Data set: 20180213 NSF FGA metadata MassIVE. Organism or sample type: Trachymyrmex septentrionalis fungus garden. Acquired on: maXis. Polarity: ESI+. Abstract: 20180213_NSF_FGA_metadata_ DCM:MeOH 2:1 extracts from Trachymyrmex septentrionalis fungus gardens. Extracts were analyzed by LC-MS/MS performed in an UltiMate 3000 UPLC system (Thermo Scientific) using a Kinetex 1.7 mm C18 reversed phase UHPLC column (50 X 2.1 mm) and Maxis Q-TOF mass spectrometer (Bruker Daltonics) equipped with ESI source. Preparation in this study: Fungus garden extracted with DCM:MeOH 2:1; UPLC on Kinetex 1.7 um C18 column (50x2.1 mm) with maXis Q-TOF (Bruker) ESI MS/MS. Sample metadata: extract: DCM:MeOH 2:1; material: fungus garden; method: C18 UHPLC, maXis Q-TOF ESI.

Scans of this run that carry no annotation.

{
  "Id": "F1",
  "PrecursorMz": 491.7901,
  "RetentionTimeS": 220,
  "mz": [124.0742, 133.0836, 146.0907, 155.0975, 166.0949, 177.1126, 220.9377, 221.1402, 227.1098, 241.0000, 255.0712, 277.0732, 301.2351, 405.8842, 435.2109, 445.2514, 462.8022, 489.4373],
  "intensity": [13, 100, 29, 19, 31, 40, 12, 20, 10, 12, 18, 13, 16, 17, 21, 12, 14, 10]
}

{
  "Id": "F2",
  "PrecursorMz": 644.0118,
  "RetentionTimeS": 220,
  "mz": [120.1043, 197.1318, 211.0652, 264.9241, 312.0044, 329.9482, 332.9289, 428.8696, 518.0208, 540.0130, 541.9803, 582.0161, 598.9528, 602.0214, 603.0285, 622.0192, 641.4912, 644.0073],
  "intensity": [5, 9, 5, 8, 5, 5, 7, 8, 8, 11, 5, 6, 6, 100, 13, 7, 5, 66]
}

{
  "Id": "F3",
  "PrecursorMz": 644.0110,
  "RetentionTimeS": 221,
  "mz": [250.8767, 254.9267, 278.8913, 286.9370, 338.8889, 366.9337, 418.0039, 459.9886, 476.9755, 518.0054, 519.9109, 558.0140, 562.0101, 582.0239, 602.0242, 639.9701, 641.0055, 644.0099],
  "intensity": [15, 8, 17, 8, 8, 10, 9, 12, 9, 21, 12, 10, 11, 9, 62, 13, 9, 100]
}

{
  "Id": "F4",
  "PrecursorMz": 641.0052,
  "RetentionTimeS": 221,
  "mz": [133.0839, 175.0185, 247.9432, 329.0006, 351.9593, 375.1946, 395.9405, 422.8348, 456.9991, 457.9424, 480.9108, 533.7755, 562.0009, 582.0104, 602.0180, 602.1243, 603.0505, 603.9986],
  "intensity": [8, 5, 6, 7, 8, 5, 8, 7, 6, 6, 7, 6, 7, 6, 100, 6, 13, 6]
}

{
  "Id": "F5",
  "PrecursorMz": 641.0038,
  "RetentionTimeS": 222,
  "mz": [125.9953, 238.8627, 289.9529, 296.9135, 300.9750, 310.9865, 371.9707, 430.9584, 505.2110, 519.0110, 563.0793, 574.9019, 582.0159, 602.0219, 603.0325, 604.0373, 617.9572, 641.0054],
  "intensity": [13, 9, 9, 10, 11, 12, 10, 8, 8, 9, 9, 8, 26, 100, 14, 11, 8, 30]
}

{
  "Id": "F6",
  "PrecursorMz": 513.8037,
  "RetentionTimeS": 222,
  "mz": [113.0460, 129.0509, 133.0848, 177.1057, 178.1189, 217.1092, 221.1341, 239.0618, 315.9234, 324.8819, 331.1730, 373.7932, 431.2462, 442.8472, 476.2776, 491.2560, 495.0541, 507.2854],
  "intensity": [34, 34, 100, 55, 26, 30, 25, 26, 21, 19, 54, 28, 19, 31, 23, 24, 26, 23]
}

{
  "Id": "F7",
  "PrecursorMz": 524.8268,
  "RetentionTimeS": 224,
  "mz": [133.0829, 164.1015, 166.0880, 173.0605, 175.0944, 177.1085, 195.0555, 201.0335, 221.1377, 304.7734, 305.0640, 311.1110, 317.1877, 320.9740, 425.1543, 429.0276, 449.9654, 459.0795],
  "intensity": [100, 11, 7, 15, 8, 55, 12, 10, 8, 8, 12, 10, 11, 15, 10, 13, 10, 9]
}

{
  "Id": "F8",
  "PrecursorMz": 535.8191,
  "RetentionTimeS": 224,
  "mz": [113.0591, 131.0699, 133.0838, 166.0901, 175.0894, 177.1149, 217.0968, 221.1359, 324.9969, 353.2115, 360.8051, 376.2081, 391.1909, 423.1967, 437.2287, 479.1845, 481.2608, 524.1628],
  "intensity": [27, 19, 58, 39, 24, 100, 18, 51, 22, 24, 17, 17, 19, 22, 19, 21, 18, 21]
}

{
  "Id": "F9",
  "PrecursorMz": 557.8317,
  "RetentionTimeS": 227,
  "mz": [111.0728, 133.0849, 144.0672, 144.0814, 155.0968, 161.1228, 166.0914, 177.1122, 188.0969, 221.1400, 233.0832, 309.1909, 323.2233, 347.1602, 391.1041, 426.9707, 481.2536, 538.8278],
  "intensity": [37, 100, 19, 27, 36, 22, 35, 48, 28, 43, 29, 20, 24, 37, 20, 23, 21, 23]
}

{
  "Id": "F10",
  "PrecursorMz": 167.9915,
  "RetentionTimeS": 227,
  "mz": [99.0523, 103.0518, 108.0010, 109.0097, 110.0062, 124.0213, 133.9993, 134.0292, 134.9523, 134.9854, 135.0115, 136.0188, 137.0071, 137.0264, 138.0146, 140.9817, 150.0318, 167.9911],
  "intensity": [4, 4, 4, 9, 3, 16, 3, 4, 3, 3, 54, 26, 4, 8, 4, 3, 3, 100]
}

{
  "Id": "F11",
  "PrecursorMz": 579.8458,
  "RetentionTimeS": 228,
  "mz": [133.0839, 134.0869, 155.0974, 157.0726, 175.0938, 177.1120, 178.1171, 221.1580, 223.9528, 265.0807, 265.1620, 266.1712, 283.1727, 372.1846, 445.1516, 523.2953, 549.3279, 560.3351],
  "intensity": [100, 30, 35, 22, 24, 61, 20, 19, 19, 19, 24, 36, 24, 25, 22, 21, 34, 21]
}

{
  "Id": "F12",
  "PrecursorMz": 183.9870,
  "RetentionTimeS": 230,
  "mz": [102.0339, 108.0023, 108.0274, 120.0483, 121.9724, 122.0046, 122.0361, 123.0063, 130.0379, 134.0072, 136.0280, 138.9657, 150.0576, 164.9655, 165.9760, 166.0152, 166.9811, 167.9738],
  "intensity": [4, 34, 3, 3, 4, 45, 3, 3, 17, 3, 3, 10, 4, 4, 100, 3, 8, 11]
}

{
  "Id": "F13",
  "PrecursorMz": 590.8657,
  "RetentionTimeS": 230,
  "mz": [102.0649, 124.0754, 133.0857, 144.0740, 159.1097, 177.1117, 178.1103, 215.9687, 245.0252, 280.1449, 299.1400, 306.8023, 346.9714, 372.2169, 391.2130, 398.2428, 512.1893, 545.9685],
  "intensity": [13, 9, 100, 22, 11, 13, 7, 12, 11, 11, 9, 7, 7, 9, 9, 8, 10, 9]
}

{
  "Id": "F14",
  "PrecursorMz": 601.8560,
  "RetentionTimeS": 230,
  "mz": [131.0678, 133.0824, 144.0742, 166.0871, 177.1100, 178.1202, 188.1048, 188.9172, 199.9590, 210.1143, 219.1187, 220.1171, 255.0379, 258.1180, 353.2021, 358.0219, 419.2203, 516.1725],
  "intensity": [12, 100, 26, 19, 73, 14, 12, 13, 13, 12, 16, 12, 16, 16, 12, 13, 23, 12]
}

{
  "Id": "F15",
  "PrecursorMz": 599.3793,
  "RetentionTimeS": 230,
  "mz": [102.0653, 111.0721, 133.0840, 135.0968, 164.1085, 177.1095, 188.1023, 221.1329, 239.1558, 293.2083, 309.1912, 342.1873, 375.1862, 456.9408, 461.8146, 558.0182, 558.0493, 587.2361],
  "intensity": [28, 17, 28, 13, 15, 100, 17, 23, 11, 12, 22, 16, 13, 13, 13, 17, 13, 12]
}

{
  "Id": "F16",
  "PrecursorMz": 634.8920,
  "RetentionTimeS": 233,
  "mz": [113.0595, 117.0866, 124.0762, 133.0848, 168.8660, 177.1097, 178.1097, 188.1065, 265.1613, 349.0335, 374.8320, 413.2680, 445.0773, 457.0353, 469.2531, 557.1976, 596.9941, 622.0433],
  "intensity": [12, 11, 13, 100, 8, 19, 8, 10, 14, 7, 7, 7, 6, 7, 10, 8, 9, 9]
}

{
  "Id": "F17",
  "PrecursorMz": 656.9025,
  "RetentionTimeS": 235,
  "mz": [102.0635, 117.0896, 117.1022, 124.0744, 133.0856, 133.1172, 135.1059, 144.0834, 154.0574, 166.0938, 177.1167, 178.1117, 237.0788, 260.9031, 278.9038, 447.0475, 514.8809, 581.1808],
  "intensity": [18, 17, 12, 14, 100, 13, 12, 26, 12, 16, 32, 13, 16, 13, 16, 13, 16, 14]
}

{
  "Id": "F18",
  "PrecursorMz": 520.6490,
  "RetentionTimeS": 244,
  "mz": [102.0658, 124.0773, 133.0821, 146.0919, 147.0704, 147.9816, 159.0962, 177.0902, 177.1142, 188.9152, 233.0697, 267.0420, 357.3260, 367.2123, 387.1159, 415.1354, 435.7254, 456.0009],
  "intensity": [45, 26, 100, 13, 12, 16, 15, 16, 35, 13, 11, 11, 11, 11, 13, 16, 12, 12]
}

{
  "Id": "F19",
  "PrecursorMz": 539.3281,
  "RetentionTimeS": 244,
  "mz": [116.9990, 133.0827, 146.0732, 146.0899, 166.0914, 174.0788, 177.1104, 188.1024, 210.1178, 221.1405, 243.1197, 265.1632, 271.1298, 309.1710, 323.1290, 344.8214, 361.1823, 481.2522],
  "intensity": [14, 48, 21, 21, 34, 13, 100, 18, 14, 14, 18, 14, 18, 16, 14, 19, 17, 20]
}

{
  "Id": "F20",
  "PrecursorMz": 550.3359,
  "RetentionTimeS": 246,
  "mz": [102.0586, 111.0738, 113.0598, 124.0771, 131.0687, 133.0852, 150.9756, 175.0922, 176.1047, 177.1119, 188.0985, 199.0856, 201.0626, 211.1051, 221.1375, 240.1052, 266.1624, 464.0449],
  "intensity": [24, 25, 18, 21, 14, 100, 21, 24, 15, 81, 13, 16, 16, 18, 35, 16, 15, 14]
}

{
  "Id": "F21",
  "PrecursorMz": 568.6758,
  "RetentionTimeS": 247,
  "mz": [102.0709, 111.0767, 131.0716, 133.0838, 134.0877, 151.0577, 160.0444, 166.0917, 177.1118, 188.1068, 221.1338, 243.1378, 265.1606, 283.1712, 287.1543, 394.2081, 415.0672, 482.9906],
  "intensity": [25, 19, 33, 58, 17, 28, 18, 18, 100, 20, 31, 13, 17, 18, 15, 15, 15, 15]
}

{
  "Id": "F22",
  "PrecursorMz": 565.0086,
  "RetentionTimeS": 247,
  "mz": [117.0895, 133.0856, 134.0862, 146.0889, 168.1103, 177.1164, 218.0936, 221.1395, 234.1423, 257.7923, 265.1638, 306.1592, 326.9885, 380.7047, 393.2054, 429.0263, 512.7836, 548.6238],
  "intensity": [18, 64, 47, 37, 16, 100, 20, 40, 16, 18, 15, 19, 24, 19, 23, 16, 15, 15]
}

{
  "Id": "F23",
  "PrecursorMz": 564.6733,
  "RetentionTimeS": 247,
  "mz": [105.0512, 124.0790, 133.0834, 134.0874, 135.0906, 163.0275, 173.0863, 174.8797, 177.1106, 190.1222, 221.1449, 283.1736, 338.1073, 393.2094, 402.8224, 534.3093, 548.3529, 549.0204],
  "intensity": [9, 11, 100, 10, 12, 10, 9, 9, 47, 9, 16, 8, 8, 8, 7, 13, 8, 9]
}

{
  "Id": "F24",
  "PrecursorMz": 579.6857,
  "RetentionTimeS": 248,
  "mz": [102.0638, 111.0722, 124.0829, 125.0770, 131.0690, 133.0833, 142.0873, 166.0860, 177.1076, 188.1039, 218.0936, 221.1347, 314.9787, 437.2364, 483.2137, 545.2042, 548.9454, 559.3165],
  "intensity": [46, 26, 22, 24, 19, 100, 23, 24, 48, 24, 19, 23, 19, 21, 25, 18, 22, 20]
}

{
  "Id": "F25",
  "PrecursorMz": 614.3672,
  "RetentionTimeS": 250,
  "mz": [133.0813, 155.1008, 166.0909, 175.0984, 177.1154, 178.8809, 188.0997, 221.1355, 254.1419, 283.1806, 371.2285, 380.1682, 394.8181, 437.2295, 438.7048, 489.4481, 541.9580, 575.0564],
  "intensity": [100, 20, 22, 19, 54, 19, 45, 38, 23, 25, 20, 21, 18, 18, 19, 21, 20, 18]
}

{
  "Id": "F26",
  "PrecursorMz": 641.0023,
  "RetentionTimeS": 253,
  "mz": [102.0701, 117.0884, 118.0973, 124.0789, 133.0837, 134.0874, 155.0971, 166.0925, 177.1055, 178.1145, 188.0997, 220.1132, 435.9816, 505.6737, 540.0212, 602.0259, 603.0126, 641.0115],
  "intensity": [13, 8, 7, 11, 18, 10, 14, 11, 27, 10, 9, 9, 7, 10, 14, 100, 11, 7]
}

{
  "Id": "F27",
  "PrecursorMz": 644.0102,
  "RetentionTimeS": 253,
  "mz": [102.0680, 133.0815, 144.0817, 177.1099, 185.0889, 188.1063, 199.0913, 320.9903, 353.9819, 511.0900, 538.0182, 539.9807, 582.0414, 589.9576, 598.0668, 602.0228, 619.9564, 644.0146],
  "intensity": [18, 16, 16, 24, 12, 14, 10, 11, 12, 11, 10, 10, 14, 12, 11, 100, 10, 75]
}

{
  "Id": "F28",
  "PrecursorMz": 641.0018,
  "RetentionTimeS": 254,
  "mz": [131.0707, 133.0849, 155.0967, 177.1144, 203.1230, 216.9160, 457.9842, 497.9884, 517.9927, 563.2347, 582.0267, 595.8220, 601.9688, 602.0259, 602.1695, 603.0128, 617.9527, 619.7185],
  "intensity": [7, 19, 12, 21, 8, 7, 9, 8, 16, 8, 15, 11, 7, 100, 15, 8, 8, 11]
}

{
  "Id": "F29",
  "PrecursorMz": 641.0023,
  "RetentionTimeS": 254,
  "mz": [113.0574, 133.0836, 162.0445, 166.0883, 221.1340, 232.1244, 337.1014, 352.0169, 381.1920, 385.8035, 464.9486, 538.0751, 541.0052, 576.9230, 582.0051, 602.0236, 603.0270, 640.9995],
  "intensity": [7, 15, 8, 7, 11, 6, 7, 6, 7, 6, 6, 6, 6, 6, 8, 100, 10, 25]
}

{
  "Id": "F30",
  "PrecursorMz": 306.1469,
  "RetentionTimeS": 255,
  "mz": [119.0459, 120.0507, 121.0721, 144.0594, 154.0768, 157.0991, 165.1313, 167.0852, 170.0690, 185.0921, 195.0797, 198.0641, 200.9121, 204.0135, 213.0881, 214.0918, 222.8533, 223.0920],
  "intensity": [18, 22, 8, 9, 12, 9, 11, 19, 9, 14, 13, 14, 13, 8, 100, 60, 8, 7]
}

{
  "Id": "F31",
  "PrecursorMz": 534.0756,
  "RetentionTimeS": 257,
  "mz": [107.0465, 133.0857, 135.0867, 146.0904, 152.0595, 168.1035, 174.0735, 177.0890, 177.1085, 214.9133, 221.1321, 222.1443, 239.1478, 240.1063, 284.1379, 309.1878, 390.0460, 455.0123],
  "intensity": [16, 100, 10, 14, 13, 14, 17, 10, 19, 10, 10, 13, 12, 15, 12, 16, 10, 10]
}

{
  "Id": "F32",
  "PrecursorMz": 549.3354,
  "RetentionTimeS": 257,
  "mz": [124.0795, 133.0622, 133.0845, 146.0915, 174.0692, 177.1105, 188.1030, 221.1373, 223.1588, 361.1737, 381.2222, 393.2114, 460.2438, 494.0021, 513.2750, 525.3020, 532.5278, 542.2716],
  "intensity": [26, 23, 100, 20, 16, 21, 16, 43, 16, 15, 16, 23, 15, 15, 19, 14, 16, 14]
}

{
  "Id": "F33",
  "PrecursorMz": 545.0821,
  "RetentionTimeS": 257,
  "mz": [102.0658, 124.0770, 125.0822, 133.0839, 134.0889, 138.0272, 144.0766, 155.0974, 159.1149, 161.0648, 169.1124, 177.1104, 196.0822, 209.0606, 320.9768, 394.2061, 513.7950, 543.5454],
  "intensity": [15, 34, 16, 100, 15, 13, 19, 12, 12, 13, 12, 62, 14, 18, 12, 14, 16, 13]
}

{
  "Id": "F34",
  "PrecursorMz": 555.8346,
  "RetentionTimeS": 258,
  "mz": [102.0641, 131.0575, 131.0879, 133.0829, 145.0151, 177.1072, 199.0977, 203.1234, 214.0521, 226.0465, 354.2136, 370.0152, 391.1910, 417.2191, 522.7824, 525.2813, 536.9517, 552.8007],
  "intensity": [24, 23, 18, 100, 16, 66, 25, 19, 20, 17, 23, 19, 17, 16, 24, 21, 17, 17]
}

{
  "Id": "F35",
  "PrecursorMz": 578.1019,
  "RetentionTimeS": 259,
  "mz": [102.0670, 122.0661, 124.0774, 133.0845, 139.0513, 144.0749, 146.0904, 151.0800, 166.0872, 177.1092, 204.1262, 210.1202, 221.1400, 232.0346, 267.1736, 391.1936, 462.7394, 507.2794],
  "intensity": [20, 11, 11, 100, 10, 19, 16, 12, 10, 53, 9, 9, 15, 10, 10, 9, 9, 11]
}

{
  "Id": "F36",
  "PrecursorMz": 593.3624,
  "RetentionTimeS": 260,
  "mz": [102.0657, 117.0887, 124.0788, 133.0822, 144.0724, 146.0894, 175.0808, 177.1092, 178.1122, 195.1263, 196.0840, 211.1207, 221.1344, 245.1357, 331.1960, 331.3962, 525.2815, 556.2340],
  "intensity": [25, 32, 28, 100, 13, 12, 17, 67, 15, 12, 27, 12, 37, 18, 14, 13, 14, 19]
}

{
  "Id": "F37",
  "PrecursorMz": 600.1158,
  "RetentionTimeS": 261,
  "mz": [102.0631, 117.0935, 124.0785, 129.0543, 131.0597, 133.0835, 134.0841, 146.0916, 157.0890, 177.1114, 177.2246, 210.1145, 221.1322, 239.1453, 262.1288, 381.7093, 463.2486, 558.2570],
  "intensity": [35, 9, 13, 9, 11, 100, 16, 19, 9, 58, 9, 24, 16, 20, 9, 11, 11, 10]
}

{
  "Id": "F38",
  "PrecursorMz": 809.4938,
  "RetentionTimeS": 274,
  "mz": [124.0792, 131.0692, 133.0852, 155.1004, 161.1128, 168.1053, 175.0932, 177.1136, 190.1199, 214.0471, 221.1356, 222.1437, 239.1475, 243.1184, 265.1651, 267.8957, 309.1745, 459.1771],
  "intensity": [12, 38, 100, 15, 10, 24, 11, 55, 15, 12, 10, 10, 11, 13, 19, 10, 9, 10]
}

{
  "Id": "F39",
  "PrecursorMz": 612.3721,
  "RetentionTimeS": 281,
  "mz": [102.0639, 115.0720, 124.0794, 133.0853, 134.0611, 144.0712, 146.0887, 166.0881, 168.1040, 177.1101, 188.1056, 196.0855, 221.1397, 240.1075, 393.2081, 449.2258, 526.2939, 569.3260],
  "intensity": [25, 11, 19, 100, 14, 12, 20, 9, 24, 73, 16, 9, 11, 12, 11, 11, 14, 12]
}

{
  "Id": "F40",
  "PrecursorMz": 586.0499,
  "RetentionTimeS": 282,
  "mz": [102.0656, 113.0523, 117.0876, 124.0788, 131.0663, 133.0839, 166.0876, 168.1045, 175.0935, 177.1103, 218.0998, 221.1356, 292.0618, 475.9885, 507.2784, 558.0158, 559.0190, 586.0552],
  "intensity": [20, 10, 25, 16, 10, 100, 10, 10, 9, 27, 9, 23, 9, 9, 9, 21, 8, 13]
}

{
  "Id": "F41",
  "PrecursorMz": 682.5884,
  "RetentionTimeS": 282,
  "mz": [102.0648, 117.0873, 133.0838, 133.1085, 134.0827, 144.0766, 146.0827, 155.1035, 159.1067, 166.0878, 177.1084, 178.1132, 188.1024, 233.7822, 283.1693, 368.1810, 393.2068, 543.3309],
  "intensity": [27, 20, 100, 13, 16, 26, 15, 22, 14, 15, 71, 25, 15, 14, 14, 13, 13, 14]
}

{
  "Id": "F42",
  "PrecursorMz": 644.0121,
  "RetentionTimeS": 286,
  "mz": [119.0859, 124.0742, 132.0468, 133.0809, 159.0912, 177.1076, 207.0640, 231.1175, 250.0651, 265.8049, 300.1713, 473.7790, 481.2568, 494.0923, 591.3442, 602.0191, 603.0269, 641.5007],
  "intensity": [12, 14, 12, 38, 12, 19, 12, 15, 12, 18, 15, 13, 11, 17, 15, 100, 22, 14]
}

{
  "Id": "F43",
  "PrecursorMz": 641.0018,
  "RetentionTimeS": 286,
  "mz": [117.0880, 132.0451, 133.0832, 155.0876, 159.0952, 201.1109, 288.1957, 351.2043, 439.1782, 499.0014, 512.9777, 518.0053, 518.3303, 520.0147, 602.0182, 602.2338, 603.0238, 617.9477],
  "intensity": [8, 11, 12, 11, 7, 7, 8, 7, 8, 9, 7, 7, 7, 9, 100, 7, 13, 6]
}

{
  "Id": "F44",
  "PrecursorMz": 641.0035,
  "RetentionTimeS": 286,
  "mz": [113.0572, 134.0860, 171.9774, 177.1051, 201.1062, 217.1901, 223.1387, 319.1266, 382.1843, 412.1985, 482.1799, 531.8900, 539.9876, 582.0191, 602.0176, 603.0156, 622.0441, 637.9797],
  "intensity": [15, 13, 12, 35, 16, 15, 11, 12, 12, 13, 12, 16, 11, 14, 100, 16, 11, 11]
}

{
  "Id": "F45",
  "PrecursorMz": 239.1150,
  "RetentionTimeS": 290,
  "mz": [106.0561, 106.0748, 116.0473, 118.0640, 134.0665, 134.0823, 136.1085, 149.0837, 150.1197, 167.0862, 178.1208, 179.1205, 194.0909, 198.2139, 203.0595, 211.1188, 237.0077],
  "intensity": [16, 9, 18, 8, 8, 12, 12, 9, 10, 8, 100, 19, 11, 7, 8, 5, 9]
}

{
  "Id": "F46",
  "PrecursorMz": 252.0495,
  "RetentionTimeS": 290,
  "mz": [133.9048, 136.0210, 142.0768, 147.0750, 160.0242, 167.9917, 168.9937, 169.0153],
  "intensity": [10, 18, 11, 5, 10, 100, 27, 10]
}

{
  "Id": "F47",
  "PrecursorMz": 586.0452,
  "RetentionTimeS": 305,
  "mz": [147.0373, 157.0780, 193.9705, 195.1729, 250.9695, 251.0242, 266.2027, 333.0026, 365.0142, 410.1788, 411.9729, 429.9809, 475.9865, 476.3056, 523.2199, 543.1474, 558.0175, 586.0485],
  "intensity": [17, 16, 9, 9, 12, 12, 14, 11, 13, 9, 11, 8, 21, 15, 7, 11, 100, 17]
}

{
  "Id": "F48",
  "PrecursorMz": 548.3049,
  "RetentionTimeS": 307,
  "mz": [106.0640, 132.0454, 133.0514, 179.0655, 199.1266, 200.1304, 218.0277, 261.0873, 263.1383, 294.9036, 298.7647, 324.2572, 348.8732, 423.2162, 424.2162, 425.2158, 493.9266, 493.9977],
  "intensity": [94, 15, 14, 14, 20, 15, 16, 13, 11, 12, 14, 12, 13, 100, 15, 11, 15, 20]
}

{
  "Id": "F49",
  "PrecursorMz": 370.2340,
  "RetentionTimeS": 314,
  "mz": [131.9525, 138.9845, 160.0721, 163.1437, 172.0792, 201.1150, 229.9261, 242.1578, 243.1697, 271.9687, 279.9689, 288.1557, 289.1731, 292.9225, 293.9495, 310.9828, 324.2071, 352.9409],
  "intensity": [22, 24, 26, 16, 20, 20, 17, 19, 22, 17, 19, 100, 26, 17, 18, 17, 17, 20]
}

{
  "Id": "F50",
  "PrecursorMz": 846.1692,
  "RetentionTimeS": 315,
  "mz": [147.0412, 176.0285, 202.9879, 225.1398, 226.1477, 322.8183, 369.2393, 443.2707, 502.8503, 517.0464, 573.0185, 593.1266, 605.3768, 643.9221, 644.0128, 644.1475, 645.0097, 646.0203],
  "intensity": [7, 6, 6, 21, 6, 6, 7, 5, 6, 7, 5, 8, 5, 5, 100, 7, 27, 20]
}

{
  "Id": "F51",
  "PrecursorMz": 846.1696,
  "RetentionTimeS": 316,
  "mz": [160.1188, 225.1432, 261.1130, 326.9406, 344.1205, 421.8599, 467.2629, 476.2181, 622.0303, 643.8946, 644.0159, 645.0206, 652.1744, 661.0212, 705.2189, 769.9521, 782.4048, 801.0242],
  "intensity": [11, 25, 10, 6, 7, 7, 9, 6, 15, 8, 100, 29, 8, 12, 9, 9, 10, 12]
}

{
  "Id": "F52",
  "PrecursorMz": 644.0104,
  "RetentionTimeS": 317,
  "mz": [117.0897, 133.0833, 184.8287, 188.0085, 248.9830, 250.1199, 305.0775, 334.8395, 338.8757, 343.2249, 396.7437, 509.0693, 518.0087, 520.0357, 599.9577, 601.9647, 602.0176, 644.0106],
  "intensity": [10, 23, 11, 8, 7, 8, 14, 8, 9, 13, 9, 12, 7, 7, 7, 7, 26, 100]
}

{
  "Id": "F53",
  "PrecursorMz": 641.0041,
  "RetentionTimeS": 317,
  "mz": [311.2541, 317.0879, 320.0064, 339.1302, 405.7029, 473.0218, 475.0796, 485.0513, 540.0397, 542.0341, 562.0145, 571.7029, 582.0136, 602.0191, 602.0657, 603.0119, 603.0458, 604.0295],
  "intensity": [10, 9, 14, 8, 10, 14, 9, 9, 13, 10, 10, 10, 13, 100, 16, 9, 13, 21]
}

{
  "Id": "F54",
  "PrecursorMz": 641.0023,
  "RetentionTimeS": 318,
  "mz": [243.1467, 268.1700, 311.0215, 311.2482, 393.0296, 396.0379, 405.0114, 434.9727, 436.0348, 503.2108, 539.9965, 541.0040, 601.9597, 602.0186, 603.0372, 604.0351, 620.9714, 639.4979],
  "intensity": [16, 13, 13, 22, 13, 15, 12, 13, 12, 15, 22, 13, 18, 100, 14, 11, 11, 15]
}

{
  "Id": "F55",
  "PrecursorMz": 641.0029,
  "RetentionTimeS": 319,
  "mz": [236.1305, 310.9276, 312.2655, 321.0402, 337.1190, 403.7115, 409.1688, 412.7716, 415.0793, 434.2353, 449.2465, 511.2966, 518.0068, 539.9977, 542.8304, 597.1582, 602.0109, 604.0595],
  "intensity": [23, 16, 18, 22, 21, 15, 32, 29, 19, 16, 15, 16, 19, 21, 19, 21, 100, 24]
}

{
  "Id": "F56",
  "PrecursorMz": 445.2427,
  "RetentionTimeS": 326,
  "mz": [111.0423, 130.0555, 153.0364, 155.0681, 158.8950, 173.0775, 174.0820, 175.0884, 196.8548, 197.0706, 217.1031, 220.8617, 240.1326, 255.1544, 256.8992, 274.1091, 345.1509, 367.7885],
  "intensity": [47, 12, 14, 59, 13, 100, 14, 14, 16, 14, 30, 20, 14, 22, 16, 14, 13, 14]
}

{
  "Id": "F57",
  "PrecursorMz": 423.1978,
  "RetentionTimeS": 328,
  "mz": [105.0706, 119.1012, 169.1219, 195.0518, 211.0974, 214.9169, 219.0805, 225.0889, 255.1659, 266.1975, 294.8744, 298.9673, 323.1988, 331.0550, 331.2112, 355.1354, 377.0500, 423.1940],
  "intensity": [11, 9, 11, 8, 7, 7, 6, 15, 5, 5, 5, 7, 8, 6, 13, 7, 6, 100]
}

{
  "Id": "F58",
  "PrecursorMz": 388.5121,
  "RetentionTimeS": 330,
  "mz": [117.9959, 135.1181, 136.9207, 147.1179, 154.9282, 154.9555, 167.0358, 173.0014, 175.0112, 190.9551, 293.0963, 305.1044, 305.9955, 311.2098, 331.0551, 332.1320, 335.2027, 347.2296],
  "intensity": [100, 81, 42, 79, 56, 76, 61, 75, 58, 59, 40, 63, 61, 60, 58, 93, 53, 49]
}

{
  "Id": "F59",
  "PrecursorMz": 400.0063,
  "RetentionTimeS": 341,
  "mz": [100.0036, 115.9570, 116.9619, 118.9941, 136.9173, 165.9769, 167.9916, 200.0352, 201.0415, 232.9875, 233.0188, 234.0264, 235.0142, 256.0839, 267.0516, 274.9651, 341.1638, 342.2343],
  "intensity": [16, 17, 10, 11, 11, 10, 10, 32, 15, 17, 100, 13, 10, 11, 9, 10, 9, 9]
}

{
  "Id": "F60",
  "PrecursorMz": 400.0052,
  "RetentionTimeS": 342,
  "mz": [115.9432, 115.9594, 136.9216, 167.9768, 167.9948, 174.0341, 200.0133, 200.0423, 201.0427, 206.0104, 217.0715, 233.0190, 233.1211, 234.0263, 237.1196, 311.1841, 312.9300, 385.1832],
  "intensity": [10, 19, 18, 15, 19, 30, 17, 28, 10, 9, 11, 100, 9, 12, 10, 10, 10, 10]
}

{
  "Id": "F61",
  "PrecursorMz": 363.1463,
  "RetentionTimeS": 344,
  "mz": [139.1089, 155.0101, 236.1491, 261.0397, 265.0404, 270.8920, 297.0492, 317.1398, 318.1437, 319.1684, 323.1407, 335.1536, 336.1677, 345.0052, 347.3095, 352.9589, 353.1613, 354.8126],
  "intensity": [15, 11, 9, 10, 10, 9, 8, 100, 24, 12, 12, 80, 9, 10, 11, 9, 36, 10]
}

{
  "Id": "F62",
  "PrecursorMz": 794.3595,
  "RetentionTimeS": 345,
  "mz": [145.1053, 168.9371, 219.1112, 251.1618, 320.6670, 353.2288, 392.3294, 431.0341, 433.0660, 451.2149, 452.2131, 666.9391, 711.0706, 713.9150, 734.3395, 735.3336, 736.3782, 794.3557],
  "intensity": [16, 10, 13, 10, 11, 13, 10, 15, 11, 10, 10, 12, 14, 9, 20, 13, 13, 100]
}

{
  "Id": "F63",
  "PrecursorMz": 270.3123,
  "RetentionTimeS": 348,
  "mz": [131.0791, 147.1158, 153.0244, 158.1873, 169.0993, 182.0003, 219.1749, 226.0230, 226.2555, 253.1311, 267.1777, 270.3139],
  "intensity": [4, 3, 4, 27, 5, 3, 3, 5, 4, 2, 3, 100]
}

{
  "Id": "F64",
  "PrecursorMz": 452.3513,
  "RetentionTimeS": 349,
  "mz": [100.1094, 106.0674, 132.0451, 143.0826, 155.0854, 190.9179, 191.1432, 203.1447, 243.1314, 244.7805, 290.9580, 297.1855, 324.1992, 325.1430, 353.2476, 354.2504, 355.2465, 452.3477],
  "intensity": [12, 4, 4, 4, 5, 4, 10, 4, 4, 4, 4, 10, 4, 4, 100, 35, 8, 4]
}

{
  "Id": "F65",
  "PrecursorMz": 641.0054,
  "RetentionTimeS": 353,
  "mz": [116.0747, 274.0618, 291.0515, 323.2655, 327.1694, 412.8094, 418.9761, 421.1335, 516.9860, 519.9926, 563.1417, 569.3251, 577.0753, 581.9933, 602.0235, 602.7342, 603.0184, 640.9981],
  "intensity": [15, 14, 21, 32, 22, 16, 15, 14, 15, 14, 22, 15, 19, 17, 100, 15, 17, 15]
}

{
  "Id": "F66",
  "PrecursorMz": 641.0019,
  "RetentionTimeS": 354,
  "mz": [166.0905, 203.9037, 218.1030, 300.9897, 323.9151, 353.1246, 359.2468, 450.1908, 498.6057, 539.9919, 541.0627, 544.1569, 558.0540, 567.2018, 583.0344, 602.0265, 603.0173, 631.0002],
  "intensity": [15, 17, 22, 21, 13, 12, 16, 12, 20, 16, 18, 13, 14, 13, 12, 100, 18, 19]
}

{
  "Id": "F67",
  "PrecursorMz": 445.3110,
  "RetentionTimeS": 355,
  "mz": [107.0502, 149.0748, 184.0912, 204.8329, 227.1383, 249.2041, 306.0424, 313.1704, 316.9615, 340.9605, 345.2400, 359.2156, 365.2135, 401.1712, 419.1663, 422.0595, 445.3126],
  "intensity": [18, 16, 8, 6, 7, 7, 11, 7, 10, 8, 9, 5, 7, 13, 10, 7, 100]
}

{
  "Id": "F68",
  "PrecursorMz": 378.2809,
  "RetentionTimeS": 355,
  "mz": [100.1096, 107.0504, 135.0776, 136.0827, 141.0678, 255.9465, 267.9323, 277.9572, 318.2494, 340.1976, 351.3089, 358.2341, 360.1509, 362.1075, 376.2692, 376.3266],
  "intensity": [6, 8, 100, 15, 3, 5, 5, 5, 5, 5, 3, 5, 5, 3, 4, 6]
}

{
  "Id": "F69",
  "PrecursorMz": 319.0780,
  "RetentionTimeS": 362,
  "mz": [98.0117, 103.0538, 125.0628, 127.0523, 128.0587, 129.0604, 131.0822, 143.0820, 145.0630, 155.0576, 156.0605, 163.1500, 193.0512, 193.1368, 205.1177, 217.0395, 256.2079, 276.2770],
  "intensity": [5, 8, 6, 18, 7, 4, 5, 9, 27, 100, 7, 5, 4, 6, 4, 7, 4, 5]
}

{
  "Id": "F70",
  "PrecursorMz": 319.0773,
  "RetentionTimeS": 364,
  "mz": [103.0520, 105.0669, 109.1052, 119.0798, 127.0528, 128.0552, 145.0615, 155.0587, 156.0662, 171.1109, 191.0166, 192.0164, 199.1848, 211.1577, 235.1424, 239.1174, 267.9161, 275.1541],
  "intensity": [5, 5, 9, 5, 28, 19, 21, 100, 12, 9, 18, 5, 5, 5, 6, 6, 8, 7]
}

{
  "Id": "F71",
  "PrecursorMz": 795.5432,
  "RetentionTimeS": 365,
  "mz": [163.0965, 246.8592, 256.9571, 310.1069, 328.8704, 479.3530, 484.1897, 495.0545, 519.9786, 568.0183, 622.0203, 648.7311, 707.0015, 711.9285, 714.9872, 725.5706, 774.2369, 795.5421],
  "intensity": [11, 13, 8, 9, 9, 7, 7, 9, 8, 7, 8, 8, 7, 10, 7, 9, 9, 100]
}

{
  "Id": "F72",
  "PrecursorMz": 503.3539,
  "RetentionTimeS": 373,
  "mz": [117.0668, 149.9358, 173.0840, 188.0198, 198.1587, 236.9323, 274.1654, 275.1133, 313.9702, 369.2803, 432.0232, 436.1462, 503.3521],
  "intensity": [11, 9, 7, 9, 7, 5, 5, 8, 7, 7, 9, 8, 100]
}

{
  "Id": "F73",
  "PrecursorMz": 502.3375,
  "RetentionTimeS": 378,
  "mz": [101.0597, 105.0303, 111.0752, 163.0223, 166.9749, 167.9910, 168.9954, 169.9895, 184.9883, 199.1459, 211.1319, 244.2198, 255.2084, 276.1706, 277.1721, 300.0684, 301.2132, 317.0242],
  "intensity": [11, 8, 9, 9, 9, 100, 19, 10, 10, 11, 11, 10, 12, 52, 17, 9, 12, 10]
}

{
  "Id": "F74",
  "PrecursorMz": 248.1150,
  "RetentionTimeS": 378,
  "mz": [120.0512, 123.0145, 141.0242, 142.0224, 159.0373, 167.0013, 177.0606, 183.7847, 185.0089, 187.1211, 191.0576, 192.9939, 203.0216, 223.0367, 224.0838],
  "intensity": [14, 25, 14, 18, 12, 13, 13, 11, 100, 11, 17, 20, 38, 17, 16]
}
